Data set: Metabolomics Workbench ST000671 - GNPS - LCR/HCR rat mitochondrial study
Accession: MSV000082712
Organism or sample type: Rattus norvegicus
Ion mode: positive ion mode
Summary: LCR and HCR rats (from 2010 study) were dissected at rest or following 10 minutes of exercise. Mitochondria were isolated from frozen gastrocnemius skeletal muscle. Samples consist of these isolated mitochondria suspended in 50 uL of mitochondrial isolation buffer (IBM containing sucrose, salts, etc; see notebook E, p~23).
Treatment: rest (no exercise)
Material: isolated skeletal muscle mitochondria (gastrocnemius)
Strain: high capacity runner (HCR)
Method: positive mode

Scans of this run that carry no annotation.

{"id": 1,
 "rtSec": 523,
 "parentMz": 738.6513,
 "x": [100.113,178.091,274.182,382.269,466.369,580.536,623.483,637.305,703.548,738.658],
 "intensity": [20,6,26,5,7,37,18,5,5,100]}

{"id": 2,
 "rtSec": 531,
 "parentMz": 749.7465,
 "x": [252.273,264.269,282.276,368.384,602.624,614.618,632.631,650.644,747.153,749.746],
 "intensity": [2,23,4,1,2,8,100,34,3,26]}

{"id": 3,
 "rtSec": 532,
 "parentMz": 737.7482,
 "x": [88.114,179.000,264.268,579.528,614.622,632.634,650.649,702.568,720.545,737.744],
 "intensity": [23,1,7,3,1,27,12,2,2,100]}

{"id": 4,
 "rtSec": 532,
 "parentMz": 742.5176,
 "x": [184.074,599.504,627.528,627.552],
 "intensity": [11,100,2,7]}

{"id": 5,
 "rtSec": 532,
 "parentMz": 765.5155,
 "x": [579.535,580.541,624.526],
 "intensity": [71,100,64]}

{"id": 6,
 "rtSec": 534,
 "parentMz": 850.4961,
 "x": [385.258,599.500,651.543,833.470,850.490],
 "intensity": [5,100,9,34,29]}

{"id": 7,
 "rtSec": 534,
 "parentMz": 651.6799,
 "x": [252.269,253.272,264.269,265.272,282.279,283.283,603.632,615.628,632.639,633.637],
 "intensity": [2,1,26,19,3,2,2,11,2,100]}

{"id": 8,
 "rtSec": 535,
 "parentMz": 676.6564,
 "x": [264.270,401.210,547.343,603.410,616.171,640.640,658.646,659.444,659.472,676.653],
 "intensity": [29,3,3,8,4,14,100,3,13,26]}

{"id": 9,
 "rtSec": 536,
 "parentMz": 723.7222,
 "x": [551.335,580.534,607.394,608.565,632.624,663.438,663.459,664.532,706.457,706.500],
 "intensity": [12,10,13,100,30,35,67,10,15,70]}

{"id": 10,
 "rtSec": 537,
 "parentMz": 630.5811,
 "x": [100.111,331.235,357.254,357.267,467.372,630.586],
 "intensity": [8,37,5,8,4,100]}

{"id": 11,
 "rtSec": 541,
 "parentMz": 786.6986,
 "x": [88.113,184.073,699.592,786.696],
 "intensity": [14,88,5,100]}

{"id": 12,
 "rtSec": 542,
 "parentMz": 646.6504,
 "x": [133.085,239.139,252.272,264.268,282.276,282.288,628.626,628.649,629.481,646.646],
 "intensity": [3,2,4,29,3,3,5,9,3,100]}
